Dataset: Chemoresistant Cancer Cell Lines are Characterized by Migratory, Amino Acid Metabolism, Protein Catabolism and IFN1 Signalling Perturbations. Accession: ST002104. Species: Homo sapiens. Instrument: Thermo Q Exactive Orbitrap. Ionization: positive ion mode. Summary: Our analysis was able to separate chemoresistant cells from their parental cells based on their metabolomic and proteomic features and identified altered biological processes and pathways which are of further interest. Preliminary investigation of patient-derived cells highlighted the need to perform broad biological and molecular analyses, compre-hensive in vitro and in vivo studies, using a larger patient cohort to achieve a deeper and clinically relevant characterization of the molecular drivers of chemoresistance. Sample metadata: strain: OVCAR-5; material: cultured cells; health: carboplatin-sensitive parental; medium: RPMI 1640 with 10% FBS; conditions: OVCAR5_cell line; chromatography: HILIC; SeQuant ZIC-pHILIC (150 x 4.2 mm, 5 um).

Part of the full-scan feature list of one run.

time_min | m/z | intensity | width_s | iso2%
10.01 | 193.0584 | 6.7e5 | 9 | -
10.02 | 186.1240 | 8.7e5 | 24 | -
10.02 | 194.0484 | 6.3e5 | 6 | -
10.02 | 85.0278 | 6.3e5 | 25 | -
10.02 | 146.9335 | 6.0e5 | 18 | -
10.05 | 303.0562 | 1.5e6 | 29 | -
10.05 | 146.9645 | 8.0e5 | 12 | -
10.05 | 213.0480 | 6.8e5 | 7 | -
10.07 | 191.0665 | 1.8e6 | 9 | -
10.07 | 172.1164 | 8.9e5 | 47 | -
10.07 | 213.1325 | 6.9e5 | 10 | -
10.10 | 203.0814 | 8.6e5 | 11 | -
10.10 | 300.1205 | 7.1e5 | 12 | -
10.10 | 116.0708 | 6.9e5 | 8 | -
10.10 | 788.6104 | 6.1e5 | 8 | -
10.11 | 144.1021 | 2.0e6 | 19 | -
10.11 | 116.0901 | 1.3e6 | 16 | -
10.11 | 130.0367 | 8.1e5 | 10 | -
10.11 | 322.8274 | 7.8e5 | 9 | -
10.11 | 322.8671 | 7.6e5 | 9 | -
10.11 | 198.0875 | 7.6e5 | 6 | -
10.13 | 219.0973 | 1.5e6 | 9 | -
10.13 | 159.0651 | 1.5e6 | 8 | -
10.13 | 128.0708 | 7.2e5 | 25 | -
10.13 | 220.0334 | 5.7e5 | 5 | -
10.14 | 258.1085 | 1.2e6 | 14 | -
10.16 | 746.6051 | 1.1e6 | 48 | -
10.16 | 130.0335 | 1.1e6 | 9 | -
10.16 | 207.1027 | 7.4e5 | 5 | -
10.16 | 131.0477 | 7.2e5 | 6 | -
10.16 | 92.0585 | 5.9e5 | 14 | -
10.17 | 218.0350 | 1.5e6 | 11 | -
10.17 | 276.7279 | 1.1e6 | 16 | -
10.19 | 208.0985 | 2.5e6 | 9 | -
10.19 | 130.0382 | 2.1e6 | 19 | -
10.19 | 760.5824 | 1.8e6 | 23 | -
10.19 | 237.0486 | 8.5e5 | 6 | -
10.20 | 132.0641 | 2.8e6 | 10 | -
10.20 | 130.0596 | 2.1e6 | 4 | -
10.20 | 405.8064 | 1.0e6 | 17 | -
10.20 | 324.8257 | 8.4e5 | 7 | -
10.20 | 455.2051 | 8.4e5 | 7 | -
10.20 | 144.9378 | 8.3e5 | 10 | -
10.20 | 476.1356 | 8.2e5 | 7 | -
10.20 | 210.1145 | 7.1e5 | 8 | -
10.22 | 132.0609 | 3.3e6 | 16 | -
10.22 | 235.0502 | 1.7e6 | 14 | -
10.22 | 340.2813 | 9.4e5 | 21 | -
10.22 | 103.9588 | 7.5e5 | 16 | -
10.22 | 600.4049 | 6.7e5 | 8 | -
10.23 | 454.1524 | 1.4e6 | 10 | -
10.23 | 138.1219 | 1.1e6 | 18 | -
10.23 | 131.3370 | 9.7e5 | 13 | -
10.23 | 132.8735 | 9.4e5 | 10 | -
10.23 | 261.1583 | 7.9e5 | 9 | -
10.23 | 810.6044 | 7.9e5 | 9 | -
10.25 | 85.0284 | 2.5e6 | 15 | -
10.25 | 324.1102 | 2.0e6 | 7 | -
10.25 | 100.1121 | 6.4e5 | 23 | -
10.26 | 343.1894 | 3.4e6 | 18 | -
10.26 | 204.1072 | 2.4e6 | 8 | -
10.26 | 205.1170 | 1.2e6 | 6 | -
10.26 | 130.0132 | 9.6e5 | 5 | -
10.26 | 131.0472 | 8.2e5 | 5 | -
10.28 | 262.1480 | 3.3e6 | 23 | -
10.28 | 584.4373 | 1.8e6 | 25 | -
10.28 | 130.0898 | 9.6e5 | 7 | -
10.28 | 326.1085 | 9.5e5 | 7 | -
10.28 | 453.1535 | 9.3e5 | 14 | -
10.28 | 86.0986 | 6.4e5 | 11 | -
10.29 | 132.1210 | 3.6e6 | 14 | -
10.29 | 130.0637 | 1.3e6 | 23 | -
10.32 | 139.0979 | 2.0e6 | 21 | -
10.32 | 136.0757 | 1.2e6 | 15 | -
10.34 | 268.1617 | 2.7e6 | 19 | -
10.34 | 138.1158 | 2.6e6 | 15 | -
10.34 | 192.0655 | 2.5e6 | 15 | -
10.34 | 231.0739 | 1.7e6 | 11 | -
10.37 | 400.2440 | 7.5e5 | 31 | -
10.37 | 454.0989 | 6.3e5 | 5 | -
10.39 | 144.9928 | 2.1e6 | 22 | -
10.39 | 277.0619 | 1.4e6 | 21 | -
10.39 | 259.0476 | 7.9e5 | 7 | -
10.40 | 130.0916 | 1.2e6 | 10 | -
10.42 | 410.1169 | 2.2e6 | 11 | -
10.42 | 395.2153 | 8.3e5 | 12 | -
10.42 | 282.0779 | 7.1e5 | 13 | -
10.42 | 356.2797 | 6.2e5 | 5 | -
10.42 | 215.0355 | 5.8e5 | 12 | -
10.43 | 209.1023 | 7.0e5 | 6 | -
10.45 | 701.4923 | 1.7e6 | 14 | -
10.45 | 85.0523 | 1.5e6 | 14 | -
10.45 | 198.0433 | 1.5e6 | 9 | -
10.45 | 539.1594 | 1.2e6 | 11 | -
10.45 | 130.8026 | 1.1e6 | 5 | -
10.45 | 450.0488 | 9.8e5 | 10 | -
10.45 | 452.1005 | 9.1e5 | 26 | -
10.45 | 176.1136 | 7.7e5 | 7 | -
10.46 | 321.0063 | 9.2e5 | 7 | -
10.46 | 450.1942 | 7.2e5 | 11 | -
10.46 | 102.0551 | 6.1e5 | 7 | -
10.48 | 130.0332 | 3.4e6 | 18 | -
10.48 | 475.3256 | 3.4e6 | 24 | -
10.48 | 147.0763 | 3.3e6 | 15 | -
10.48 | 131.0474 | 2.2e6 | 16 | -
10.48 | 193.0585 | 1.6e6 | 12 | -
10.48 | 241.1017 | 1.5e6 | 15 | -
10.48 | 813.2166 | 1.2e6 | 12 | -
10.48 | 274.0163 | 6.2e5 | 10 | -
10.49 | 130.0102 | 2.4e6 | 15 | -
10.49 | 130.0702 | 1.5e6 | 8 | -
10.49 | 186.1123 | 7.0e5 | 14 | -
10.49 | 153.0352 | 6.5e5 | 5 | -
10.51 | 499.1865 | 8.0e5 | 5 | -
10.51 | 136.0636 | 8.0e5 | 12 | -
10.52 | 194.0848 | 2.0e6 | 23 | -
10.52 | 472.1756 | 1.3e6 | 17 | -
10.52 | 371.2033 | 6.6e5 | 7 | -
10.54 | 146.9921 | 1.0e6 | 9 | -
10.54 | 322.8671 | 7.3e5 | 8 | -
10.55 | 145.0053 | 7.4e5 | 5 | -
10.55 | 225.1319 | 5.8e5 | 5 | -
10.57 | 276.7279 | 1.4e6 | 16 | -
10.57 | 144.9379 | 1.1e6 | 60 | -
10.57 | 149.0233 | 9.5e5 | 13 | -
10.57 | 233.9274 | 8.0e5 | 7 | -
10.57 | 290.1534 | 7.5e5 | 10 | -
10.57 | 331.2536 | 6.4e5 | 10 | -
10.57 | 500.7126 | 6.1e5 | 9 | -
10.58 | 462.3494 | 1.1e6 | 26 | -
10.58 | 166.9804 | 6.9e5 | 7 | -
10.60 | 248.1494 | 2.8e6 | 15 | -
10.60 | 132.0821 | 1.4e6 | 6 | -
10.60 | 238.9145 | 1.3e6 | 21 | -
10.60 | 116.0709 | 1.1e6 | 18 | -
10.60 | 391.2839 | 9.5e5 | 14 | -
10.60 | 349.7664 | 8.6e5 | 21 | -
10.60 | 175.0715 | 8.2e5 | 8 | -
10.60 | 414.7806 | 7.9e5 | 14 | -
10.61 | 269.0880 | 1.1e6 | 10 | -
10.61 | 164.9816 | 7.8e5 | 19 | -
10.61 | 383.2176 | 7.4e5 | 23 | -
10.61 | 236.0728 | 5.8e5 | 8 | -
10.63 | 189.0871 | 2.4e6 | 11 | -
10.63 | 227.6771 | 1.2e6 | 19 | -
10.63 | 213.1234 | 9.7e5 | 47 | -
10.63 | 178.0861 | 8.5e5 | 7 | -
10.63 | 322.8276 | 7.1e5 | 16 | -
10.64 | 212.0786 | 1.4e6 | 5 | -
10.64 | 212.1162 | 1.3e6 | 14 | -
10.64 | 137.0458 | 1.1e6 | 9 | -
10.64 | 787.6015 | 1.0e6 | 18 | -
10.64 | 175.1192 | 9.8e5 | 10 | -
10.66 | 132.1440 | 2.4e6 | 14 | -
10.66 | 146.0813 | 1.7e6 | 14 | -
10.66 | 212.0742 | 1.6e6 | 12 | -
10.66 | 280.1391 | 1.5e6 | 10 | -
10.66 | 212.1763 | 7.8e5 | 7 | -
10.66 | 131.0897 | 7.1e5 | 11 | -
10.66 | 454.1537 | 6.6e5 | 5 | -
10.67 | 146.9903 | 1.2e6 | 75 | -
10.67 | 145.0269 | 1.2e6 | 81 | -
10.67 | 291.0698 | 1.1e6 | 11 | -
10.67 | 504.3265 | 1.0e6 | 7 | -
10.67 | 215.0942 | 9.4e5 | 18 | -
10.67 | 121.9581 | 9.0e5 | 15 | -
10.67 | 356.2789 | 8.4e5 | 5 | -
10.67 | 761.5842 | 8.2e5 | 15 | -
10.67 | 131.9618 | 8.1e5 | 9 | -
10.69 | 212.1224 | 8.1e5 | 5 | -
10.69 | 146.9599 | 7.4e5 | 15 | -
10.70 | 174.1238 | 2.2e6 | 15 | -
10.70 | 131.3371 | 9.5e5 | 10 | -
10.72 | 214.1001 | 2.1e6 | 14 | -
10.72 | 237.0486 | 1.3e6 | 16 | -
10.72 | 285.2413 | 1.3e6 | 9 | -
10.72 | 340.2811 | 1.1e6 | 7 | -
10.72 | 132.8725 | 9.4e5 | 11 | -
10.72 | 389.2028 | 8.6e5 | 8 | -
10.72 | 195.1224 | 7.8e5 | 28 | -
10.73 | 324.1105 | 3.1e6 | 12 | -
10.73 | 132.1239 | 2.6e6 | 8 | -
10.73 | 115.0756 | 8.1e5 | 18 | -
10.73 | 458.2025 | 7.7e5 | 13 | -
10.75 | 132.0885 | 3.9e6 | 9 | -
10.75 | 132.0608 | 3.5e6 | 10 | -
10.75 | 92.1103 | 2.7e6 | 14 | -
10.75 | 358.2698 | 2.0e6 | 19 | -
10.75 | 457.2045 | 1.2e6 | 15 | -
10.75 | 117.4401 | 9.2e5 | 5 | -
10.75 | 212.8974 | 9.2e5 | 18 | -
10.75 | 92.0582 | 8.9e5 | 15 | -
10.76 | 263.1963 | 3.5e6 | 12 | -
10.76 | 235.0503 | 2.6e6 | 15 | -
10.76 | 154.0839 | 2.0e6 | 9 | -
10.76 | 405.8068 | 1.3e6 | 14 | -
10.76 | 285.1784 | 1.1e6 | 9 | -
10.76 | 313.9636 | 1.0e6 | 10 | -
10.78 | 118.1194 | 3.8e6 | 13 | -
10.78 | 132.1408 | 3.2e6 | 15 | -
10.78 | 235.1650 | 2.4e6 | 6 | -
10.78 | 455.2052 | 2.0e6 | 10 | -
10.78 | 344.1926 | 1.7e6 | 19 | -
10.78 | 456.2057 | 1.3e6 | 14 | -
10.78 | 176.0658 | 1.2e6 | 15 | -
10.78 | 326.1087 | 1.2e6 | 15 | -
10.78 | 190.0825 | 1.1e6 | 14 | -
10.78 | 209.1650 | 6.6e5 | 6 | -
10.79 | 119.0837 | 3.8e6 | 13 | -
10.79 | 336.1768 | 1.8e6 | 18 | -
10.79 | 234.0405 | 1.4e6 | 15 | -
10.79 | 188.1282 | 1.4e6 | 12 | -
10.79 | 413.2884 | 9.7e5 | 19 | -
10.81 | 118.0537 | 3.4e6 | 15 | -
10.81 | 118.1224 | 2.9e6 | 8 | -
10.81 | 118.1000 | 2.7e6 | 6 | -
10.81 | 132.0637 | 2.6e6 | 11 | -
10.81 | 311.9653 | 2.2e6 | 15 | -
10.81 | 400.8980 | 9.9e5 | 17 | -
10.81 | 297.0871 | 9.5e5 | 10 | -
10.82 | 309.9672 | 2.1e6 | 20 | -
10.84 | 504.3275 | 9.1e5 | 9 | -
10.84 | 514.3120 | 8.7e5 | 21 | -
10.84 | 324.8655 | 7.9e5 | 25 | -
10.84 | 300.2039 | 7.0e5 | 6 | -
10.84 | 324.8257 | 6.8e5 | 6 | -
10.85 | 144.9639 | 2.1e6 | 25 | -
10.85 | 387.2485 | 1.1e6 | 49 | -
10.87 | 144.9667 | 1.2e6 | 10 | -
10.89 | 600.4046 | 7.7e5 | 29 | -
10.90 | 213.1234 | 1.4e6 | 16 | -
10.90 | 322.8672 | 6.0e5 | 8 | -
10.90 | 114.0916 | 5.8e5 | 11 | -
10.92 | 279.1564 | 1.2e6 | 12 | -
10.92 | 102.0664 | 1.1e6 | 12 | -
10.95 | 196.8845 | 1.3e6 | 55 | -
10.96 | 170.0424 | 1.1e6 | 16 | -
10.96 | 144.9351 | 1.1e6 | 45 | -
10.96 | 192.0244 | 7.9e5 | 13 | -
10.96 | 129.0659 | 7.4e5 | 15 | -
10.96 | 375.2390 | 5.7e5 | 14 | -
10.98 | 191.1028 | 1.8e6 | 14 | -
10.98 | 327.8465 | 1.5e6 | 23 | -
10.98 | 160.1081 | 1.4e6 | 10 | -
10.98 | 176.0378 | 1.3e6 | 12 | -
10.98 | 106.0864 | 1.3e6 | 53 | -
10.98 | 403.1121 | 7.0e5 | 12 | -
10.98 | 144.1025 | 6.0e5 | 4 | -
10.99 | 144.9631 | 3.1e6 | 5 | -
10.99 | 144.9728 | 2.9e6 | 43 | -
10.99 | 106.0500 | 2.8e6 | 12 | -
10.99 | 144.9977 | 2.1e6 | 9 | -
10.99 | 146.9609 | 1.4e6 | 8 | -
11.01 | 205.0822 | 3.8e6 | 16 | -
11.01 | 112.0507 | 7.5e5 | 14 | -
11.02 | 147.0765 | 8.2e5 | 15 | -
11.04 | 189.0735 | 3.8e6 | 11 | -
11.05 | 445.1649 | 3.0e6 | 35 | -
11.05 | 315.1584 | 7.7e5 | 28 | -
11.07 | 112.0871 | 3.4e6 | 90 | -
11.07 | 145.0015 | 1.4e6 | 5 | -
11.07 | 184.0724 | 1.1e6 | 11 | -
11.07 | 252.0484 | 7.1e5 | 30 | -
11.08 | 150.0682 | 2.0e6 | 12 | -
11.08 | 150.0420 | 1.3e6 | 7 | -
11.08 | 166.9802 | 7.6e5 | 32 | -
11.08 | 231.1340 | 7.5e5 | 37 | -
11.10 | 325.8488 | 2.8e6 | 106 | -
11.10 | 504.7092 | 1.8e6 | 48 | -
11.10 | 102.0551 | 1.2e6 | 15 | -
11.10 | 194.0226 | 1.1e6 | 13 | -
11.10 | 229.1813 | 8.6e5 | 25 | -
11.10 | 331.2540 | 8.4e5 | 27 | -
11.10 | 166.0862 | 8.1e5 | 29 | -
11.11 | 259.0203 | 2.7e6 | 12 | -
11.11 | 502.7112 | 2.2e6 | 21 | -
11.11 | 139.0503 | 2.0e6 | 15 | -
11.11 | 178.0862 | 2.0e6 | 15 | -
11.11 | 343.9369 | 2.0e6 | 11 | -
11.11 | 341.9391 | 1.8e6 | 9 | -
11.11 | 276.1958 | 1.3e6 | 78 | -
11.11 | 276.7278 | 1.3e6 | 23 | -
11.11 | 261.0183 | 1.1e6 | 13 | -
11.11 | 109.0634 | 9.9e5 | 10 | -
11.11 | 432.8697 | 8.1e5 | 7 | -
11.11 | 423.1829 | 7.8e5 | 37 | -
11.11 | 372.7513 | 6.9e5 | 57 | -
11.11 | 245.1860 | 6.8e5 | 38 | -
11.11 | 412.7826 | 6.6e5 | 26 | -
11.11 | 322.8672 | 6.1e5 | 17 | -
11.13 | 138.0487 | 3.7e6 | 14 | -
11.13 | 213.9779 | 3.3e6 | 12 | -
11.13 | 414.7807 | 1.1e6 | 34 | -
11.13 | 155.0689 | 9.8e5 | 11 | -
11.13 | 172.1164 | 7.2e5 | 37 | -
11.13 | 100.1120 | 7.1e5 | 27 | -
11.14 | 150.0458 | 2.2e6 | 13 | -
11.14 | 150.0082 | 1.0e6 | 9 | -
11.14 | 175.1192 | 9.8e5 | 39 | -
11.14 | 150.1051 | 9.1e5 | 15 | -
11.14 | 351.2502 | 5.9e5 | 13 | -
11.14 | 172.0403 | 5.8e5 | 10 | -
11.16 | 362.1490 | 1.3e6 | 9 | -
11.17 | 158.0680 | 1.5e6 | 12 | -
11.17 | 150.0746 | 1.1e6 | 14 | -
11.17 | 256.0077 | 1.1e6 | 15 | -
11.17 | 212.1224 | 8.1e5 | 16 | -
11.17 | 88.0757 | 8.0e5 | 38 | -
11.17 | 324.8657 | 7.3e5 | 12 | -
11.17 | 322.8276 | 6.6e5 | 25 | -
11.17 | 363.1421 | 5.7e5 | 12 | -
11.19 | 500.7132 | 1.1e6 | 35 | -
11.19 | 215.0354 | 8.2e5 | 38 | -
11.19 | 367.1595 | 6.5e5 | 12 | -
11.19 | 446.1677 | 6.1e5 | 25 | -
11.19 | 430.8717 | 5.7e5 | 5 | -
11.20 | 300.2041 | 1.2e6 | 4 | -
11.20 | 391.2840 | 8.4e5 | 45 | -
11.20 | 279.1590 | 6.0e5 | 15 | -
11.22 | 162.9845 | 1.7e6 | 43 | -
11.22 | 170.1175 | 1.4e6 | 15 | -
11.23 | 138.0550 | 3.8e6 | 14 | -
11.23 | 153.8595 | 5.6e5 | 8 | -
11.26 | 144.9665 | 2.1e6 | 16 | -
11.26 | 147.9776 | 1.7e6 | 95 | -
11.26 | 212.0677 | 1.2e6 | 18 | -
11.26 | 227.1138 | 9.8e5 | 26 | -
11.26 | 164.9815 | 9.7e5 | 37 | -
11.26 | 506.7074 | 8.9e5 | 35 | -
11.26 | 216.0805 | 5.8e5 | 10 | -
11.28 | 227.6772 | 1.1e6 | 36 | -
11.28 | 416.1852 | 9.1e5 | 17 | -
11.28 | 462.3503 | 5.9e5 | 12 | -
11.29 | 194.1176 | 2.8e6 | 83 | -
11.29 | 145.0019 | 2.7e6 | 14 | -
11.29 | 144.9592 | 1.5e6 | 23 | -
11.29 | 212.1294 | 1.3e6 | 13 | -
11.29 | 147.0011 | 1.2e6 | 38 | -
11.29 | 291.1008 | 5.7e5 | 20 | -
11.31 | 323.8506 | 2.1e6 | 87 | -
11.31 | 191.0552 | 1.4e6 | 14 | -
11.31 | 238.9146 | 1.3e6 | 64 | -
11.31 | 146.9683 | 1.3e6 | 97 | -
11.31 | 111.0554 | 6.7e5 | 22 | -
11.31 | 243.0529 | 5.9e5 | 9 | -
11.32 | 203.1393 | 2.3e6 | 14 | -
11.32 | 212.0741 | 2.0e6 | 77 | -
11.32 | 146.9645 | 9.2e5 | 15 | -
11.32 | 131.9617 | 8.6e5 | 46 | -
11.32 | 186.1239 | 8.6e5 | 36 | -
11.32 | 321.0763 | 6.5e5 | 11 | -
11.32 | 233.8907 | 6.2e5 | 7 | -
11.32 | 161.0920 | 6.2e5 | 15 | -
11.32 | 375.2392 | 5.8e5 | 50 | -
11.32 | 244.8785 | 5.7e5 | 16 | -
11.34 | 195.1348 | 2.8e6 | 15 | -
11.34 | 217.1240 | 2.7e6 | 16 | -
11.34 | 187.1078 | 1.3e6 | 33 | -
11.34 | 210.8990 | 1.2e6 | 28 | -
11.34 | 698.3265 | 9.6e5 | 6 | -
11.34 | 315.0436 | 7.0e5 | 21 | -
11.34 | 156.0873 | 6.6e5 | 11 | -
11.35 | 199.0636 | 1.2e6 | 11 | -
11.35 | 429.2160 | 9.8e5 | 18 | -
11.35 | 186.1125 | 9.7e5 | 11 | -
11.35 | 416.1599 | 7.2e5 | 12 | -
11.37 | 240.1101 | 1.9e6 | 15 | -
11.37 | 145.0296 | 1.2e6 | 45 | -
11.37 | 216.0301 | 1.1e6 | 25 | -
11.37 | 146.9573 | 9.4e5 | 24 | -
11.37 | 195.0519 | 9.3e5 | 23 | -
11.37 | 128.0708 | 8.1e5 | 46 | -
11.37 | 249.1848 | 5.9e5 | 12 | -
11.39 | 227.0793 | 1.8e6 | 15 | -
11.39 | 146.9962 | 8.5e5 | 14 | -
11.39 | 257.1502 | 8.0e5 | 64 | -
11.39 | 242.8807 | 6.3e5 | 14 | -
11.40 | 380.1350 | 1.2e6 | 22 | -
11.40 | 199.1012 | 1.1e6 | 15 | -
11.40 | 146.0272 | 8.8e5 | 25 | -
11.42 | 244.0792 | 3.7e6 | 13 | -
11.42 | 222.0973 | 3.2e6 | 16 | -
11.42 | 144.9918 | 3.0e6 | 71 | -
11.42 | 132.9648 | 1.6e6 | 94 | -
11.42 | 212.1122 | 1.3e6 | 38 | -
11.42 | 215.0942 | 1.2e6 | 77 | -
11.42 | 212.1226 | 1.1e6 | 8 | -
11.42 | 455.1673 | 1.1e6 | 15 | -
11.42 | 149.0233 | 7.9e5 | 33 | -
11.43 | 172.1334 | 2.6e6 | 15 | -
11.43 | 186.0764 | 1.0e6 | 13 | -
11.43 | 224.1130 | 6.1e5 | 20 | -
11.45 | 144.9977 | 2.0e6 | 13 | -
11.45 | 212.0613 | 1.3e6 | 6 | -
11.45 | 285.8170 | 1.3e6 | 39 | -
11.46 | 144.9941 | 3.2e6 | 92 | -
11.46 | 212.1163 | 1.8e6 | 74 | -
11.46 | 146.9926 | 1.4e6 | 72 | -
11.46 | 175.0715 | 9.3e5 | 30 | -
11.46 | 351.2504 | 8.7e5 | 15 | -
